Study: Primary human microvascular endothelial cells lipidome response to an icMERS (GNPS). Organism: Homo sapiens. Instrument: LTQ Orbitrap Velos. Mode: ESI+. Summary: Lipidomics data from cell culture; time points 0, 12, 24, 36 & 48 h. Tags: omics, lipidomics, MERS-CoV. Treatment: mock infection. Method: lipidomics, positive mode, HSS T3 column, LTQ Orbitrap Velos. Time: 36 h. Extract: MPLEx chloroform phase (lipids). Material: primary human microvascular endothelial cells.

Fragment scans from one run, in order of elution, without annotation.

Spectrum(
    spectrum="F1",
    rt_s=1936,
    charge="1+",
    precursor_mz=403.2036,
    mz_values=np.array([347.1410, 403.2040, 291.0787, 197.0367, 146.1177]),
    intensity_values=np.array([1000, 830, 401, 94, 12])
)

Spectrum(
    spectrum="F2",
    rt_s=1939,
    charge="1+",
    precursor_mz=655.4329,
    mz_values=np.array([638.5410, 637.6135, 597.6518, 299.3388, 599.4200, 341.3580, 595.5971, 271.3129, 543.4409, 311.2565, 344.3127, 620.5777, 579.7361, 255.1273]),
    intensity_values=np.array([1000, 261, 171, 114, 103, 65, 56, 53, 45, 39, 36, 35, 35, 34])
)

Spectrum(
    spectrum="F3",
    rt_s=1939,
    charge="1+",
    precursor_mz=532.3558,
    mz_values=np.array([420.2016, 419.1976, 476.2629, 364.1450, 364.1680, 363.1631, 293.2066, 359.3814, 292.2021, 475.2544, 213.0301, 322.7898, 384.7880, 257.1804]),
    intensity_values=np.array([1000, 342, 301, 238, 231, 142, 64, 46, 44, 43, 36, 32, 29, 28])
)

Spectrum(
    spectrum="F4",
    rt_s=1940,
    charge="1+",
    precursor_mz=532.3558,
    mz_values=np.array([476.2715, 514.4608, 475.2672, 515.4485, 420.2155, 270.3233, 497.3448, 487.4434, 496.3923, 472.4380, 490.3726, 458.3755, 286.3409, 470.3459]),
    intensity_values=np.array([1000, 314, 250, 186, 107, 38, 36, 22, 19, 18, 18, 16, 16, 16])
)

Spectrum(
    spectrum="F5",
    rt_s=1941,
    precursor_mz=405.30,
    mz_values=np.array([387.3513, 275.1374, 247.0331, 113.0854, 127.0654, 261.0148, 141.1022, 99.0857, 85.0664, 349.2026, 289.0396, 265.1469, 149.0566, 293.1804]),
    intensity_values=np.array([1000, 851, 705, 667, 651, 640, 494, 431, 428, 409, 386, 286, 275, 269])
)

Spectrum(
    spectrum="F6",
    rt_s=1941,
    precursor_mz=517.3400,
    mz_values=np.array([461.2743, 405.2102, 404.2072, 517.3388, 460.2696, 443.2712, 387.2089, 227.2011, 403.2045, 349.1474, 348.1443, 474.3058, 499.3318, 310.2831]),
    intensity_values=np.array([1000, 797, 443, 410, 210, 149, 129, 106, 71, 49, 48, 28, 21, 16])
)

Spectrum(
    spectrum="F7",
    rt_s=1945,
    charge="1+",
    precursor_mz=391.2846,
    mz_values=np.array([149.0104, 279.1407, 167.0636, 113.0788, 261.0880, 373.3451, 335.3617, 289.2943, 251.1751, 293.3174, 321.3970, 275.2897, 109.1148, 233.2153]),
    intensity_values=np.array([1000, 892, 279, 274, 145, 81, 21, 18, 17, 17, 13, 13, 13, 11])
)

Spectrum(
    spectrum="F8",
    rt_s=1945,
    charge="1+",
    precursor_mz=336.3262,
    mz_values=np.array([336.3273, 319.3003, 301.2895, 95.0855, 109.1013, 123.1171, 97.1012, 135.1171, 149.1327, 111.1170, 137.1329, 128.1072, 114.0914, 142.1232]),
    intensity_values=np.array([1000, 777, 426, 144, 137, 106, 90, 76, 70, 68, 68, 60, 59, 58])
)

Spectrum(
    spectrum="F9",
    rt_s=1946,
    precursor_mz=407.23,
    mz_values=np.array([295.0490, 182.9485, 389.3583, 277.0916, 123.1636, 165.0436, 349.3709, 137.0842, 371.3380, 151.1967, 109.0826, 388.3756, 351.1941, 111.1491]),
    intensity_values=np.array([1000, 450, 374, 103, 88, 69, 60, 51, 50, 47, 43, 41, 39, 38])
)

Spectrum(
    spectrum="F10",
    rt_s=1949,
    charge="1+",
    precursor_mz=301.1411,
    mz_values=np.array([283.2966, 217.2409, 284.2746, 245.1988, 205.1837, 259.1596, 147.1357, 149.1393, 189.0705, 177.1298, 231.1684, 207.1603, 197.1221, 201.1753]),
    intensity_values=np.array([1000, 383, 346, 321, 266, 242, 240, 230, 189, 158, 149, 138, 137, 133])
)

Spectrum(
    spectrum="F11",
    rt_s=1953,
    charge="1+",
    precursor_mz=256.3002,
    mz_values=np.array([239.2305, 203.2595, 238.2708, 137.1515, 125.1650, 111.1491, 196.2393, 143.0901, 165.1080, 193.1111, 151.1556, 220.2518, 214.2510, 210.2401]),
    intensity_values=np.array([1000, 470, 386, 96, 55, 49, 43, 36, 24, 23, 20, 20, 17, 15])
)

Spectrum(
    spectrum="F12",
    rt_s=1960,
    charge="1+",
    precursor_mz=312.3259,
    mz_values=np.array([294.2995, 256.1935, 240.2408, 295.2537, 257.2796, 165.1549, 83.1150, 172.1009, 171.0899, 109.1082, 125.1393, 124.1485, 280.3493, 209.2015]),
    intensity_values=np.array([1000, 673, 330, 237, 185, 82, 52, 43, 41, 40, 38, 35, 33, 30])
)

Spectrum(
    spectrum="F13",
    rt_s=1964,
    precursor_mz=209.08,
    mz_values=np.array([191.0759, 149.0376, 167.1099, 151.1353, 123.1135, 181.1397, 135.1492, 173.1683]),
    intensity_values=np.array([1000, 792, 476, 22, 21, 19, 14, 13])
)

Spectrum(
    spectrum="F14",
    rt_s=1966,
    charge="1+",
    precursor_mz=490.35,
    mz_values=np.array([473.4274, 472.3737, 455.4137, 329.1798, 434.3737, 151.1253, 490.3541, 273.0895, 432.4981, 378.3918, 454.3450, 430.4806, 460.5137, 305.1803]),
    intensity_values=np.array([1000, 210, 157, 117, 59, 58, 54, 34, 28, 19, 18, 17, 17, 15])
)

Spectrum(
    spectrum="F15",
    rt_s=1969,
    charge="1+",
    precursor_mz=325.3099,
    mz_values=np.array([325.3073, 307.2997, 95.0854, 97.1011, 109.1012, 289.2894, 123.1170, 135.1171, 111.1168, 149.1328, 121.1014, 282.3156, 163.1489, 137.1330]),
    intensity_values=np.array([1000, 362, 124, 102, 96, 82, 78, 78, 64, 63, 60, 58, 39, 38])
)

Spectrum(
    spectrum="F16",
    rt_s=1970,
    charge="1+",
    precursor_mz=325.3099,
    mz_values=np.array([307.3163, 289.3160, 257.2674, 69.0878, 280.2506, 123.1481, 137.1204, 267.2612, 255.2529, 177.2287, 269.2466, 293.2732, 97.0640, 279.2453]),
    intensity_values=np.array([1000, 370, 255, 186, 99, 96, 83, 69, 67, 65, 65, 63, 53, 51])
)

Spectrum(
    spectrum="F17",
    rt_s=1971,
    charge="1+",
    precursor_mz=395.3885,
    mz_values=np.array([109.1012, 123.1169, 151.1484, 111.1168, 97.1011, 137.1326, 95.0854, 149.1328, 165.1640, 191.1797, 125.1325, 127.1119, 121.1012, 135.1171]),
    intensity_values=np.array([1000, 834, 818, 685, 635, 550, 510, 299, 259, 236, 222, 180, 145, 142])
)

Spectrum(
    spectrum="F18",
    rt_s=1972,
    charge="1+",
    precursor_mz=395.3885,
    mz_values=np.array([377.3423, 151.1695, 359.3718, 109.1307, 351.3427, 165.1726, 123.1236, 193.1711, 95.1318, 191.1960, 179.2085, 335.3032, 111.1362, 125.1631]),
    intensity_values=np.array([1000, 285, 256, 148, 130, 124, 92, 89, 87, 84, 79, 77, 73, 68])
)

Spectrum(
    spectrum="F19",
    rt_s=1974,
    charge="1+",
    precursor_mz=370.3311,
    mz_values=np.array([352.3656, 353.3262, 328.3304, 324.3875, 323.3799, 149.0890, 109.0880, 81.0980, 244.2403, 146.0640, 285.2941]),
    intensity_values=np.array([1000, 102, 99, 51, 50, 23, 18, 16, 16, 13, 12])
)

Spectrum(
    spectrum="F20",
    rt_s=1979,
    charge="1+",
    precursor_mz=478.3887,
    mz_values=np.array([461.3651, 460.4265, 300.3729, 422.3836, 391.3641, 432.3771, 347.3186, 151.0160, 353.3000, 443.3561, 418.4778, 449.3365, 123.1574, 433.4356]),
    intensity_values=np.array([1000, 475, 67, 52, 50, 45, 37, 36, 35, 32, 31, 28, 26, 26])
)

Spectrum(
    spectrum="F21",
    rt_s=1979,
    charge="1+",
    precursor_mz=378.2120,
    mz_values=np.array([123.1175, 95.0857, 99.0443, 109.1013, 360.3276, 101.0603, 363.3292, 216.1421, 209.1566, 101.0640, 189.8895, 145.9600, 126.9581]),
    intensity_values=np.array([1000, 634, 591, 588, 568, 522, 507, 498, 443, 429, 415, 390, 378])
)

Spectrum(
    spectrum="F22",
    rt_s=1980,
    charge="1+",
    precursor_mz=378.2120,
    mz_values=np.array([360.4216, 361.2469, 343.2623, 113.1503, 231.1966, 123.0905, 336.3027, 318.3597, 322.2931, 320.3881, 139.1036, 99.1123, 115.1140, 141.1275]),
    intensity_values=np.array([1000, 316, 160, 158, 134, 127, 111, 110, 109, 99, 92, 88, 84, 80])
)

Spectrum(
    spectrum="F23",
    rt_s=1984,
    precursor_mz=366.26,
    mz_values=np.array([348.3273, 240.2317, 254.2575, 282.3508, 349.4134, 268.3195, 212.2616, 331.4111, 198.1518, 324.3905, 330.3072, 320.2985, 338.4002, 170.1427]),
    intensity_values=np.array([1000, 377, 302, 301, 298, 285, 185, 142, 142, 133, 115, 113, 109, 82])
)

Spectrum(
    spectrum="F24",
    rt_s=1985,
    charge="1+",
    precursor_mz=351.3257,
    mz_values=np.array([137.1328, 123.1170, 109.1012, 351.3246, 183.1383, 333.3156, 95.0855, 151.1484, 97.1011, 113.0599, 111.1168, 179.1799, 165.1641, 165.1278]),
    intensity_values=np.array([1000, 897, 847, 826, 771, 683, 675, 465, 380, 374, 357, 344, 317, 308])
)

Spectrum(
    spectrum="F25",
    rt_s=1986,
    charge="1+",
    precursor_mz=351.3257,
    mz_values=np.array([333.3058, 315.3473, 267.2032, 305.3491, 281.2770, 253.2265, 239.1873, 183.2060, 225.1640, 137.0614, 165.1306, 249.2860, 197.1840, 123.0838]),
    intensity_values=np.array([1000, 137, 127, 114, 92, 89, 84, 80, 79, 77, 77, 76, 71, 69])
)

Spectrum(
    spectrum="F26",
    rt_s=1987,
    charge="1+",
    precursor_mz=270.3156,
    mz_values=np.array([252.2168, 56.9297, 253.2704, 210.0418, 224.2173, 199.1839, 134.1413, 121.1536, 241.1321, 213.0592, 123.0870, 255.0311, 115.0298, 212.2299]),
    intensity_values=np.array([1000, 634, 267, 159, 112, 99, 88, 69, 63, 61, 58, 52, 30, 26])
)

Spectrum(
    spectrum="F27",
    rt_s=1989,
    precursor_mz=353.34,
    mz_values=np.array([109.1012, 149.1327, 123.1169, 353.3365, 97.1011, 111.1168, 95.0854, 151.1482, 125.0962, 137.1328, 121.1013, 107.0854, 191.1799, 135.1170]),
    intensity_values=np.array([1000, 530, 510, 486, 391, 378, 355, 332, 311, 290, 261, 216, 186, 148])
)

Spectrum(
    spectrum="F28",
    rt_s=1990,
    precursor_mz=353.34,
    mz_values=np.array([335.3569, 317.3534, 191.1728, 109.1204, 123.1246, 125.1688, 151.1372, 277.3078, 167.2160, 233.2783, 297.3585, 95.1066, 251.3088, 127.1649]),
    intensity_values=np.array([1000, 492, 297, 139, 131, 106, 78, 76, 71, 61, 53, 45, 39, 37])
)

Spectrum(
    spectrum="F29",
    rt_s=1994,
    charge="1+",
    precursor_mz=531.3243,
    mz_values=np.array([419.1988, 363.1663, 475.2609, 292.2025, 307.1099, 512.4218, 213.0316, 307.0742, 269.0945, 264.2685, 456.3598, 293.2057, 516.4029, 513.4258]),
    intensity_values=np.array([1000, 366, 248, 186, 97, 66, 58, 42, 37, 25, 25, 23, 22, 21])
)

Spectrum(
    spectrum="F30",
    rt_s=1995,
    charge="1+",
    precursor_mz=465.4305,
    mz_values=np.array([447.4209, 109.1013, 123.1170, 151.1486, 95.0855, 111.1168, 137.1330, 163.1487, 97.1011, 429.4100, 111.0807, 191.1803, 125.1327, 149.1330]),
    intensity_values=np.array([1000, 537, 378, 346, 202, 192, 180, 171, 170, 170, 144, 125, 117, 107])
)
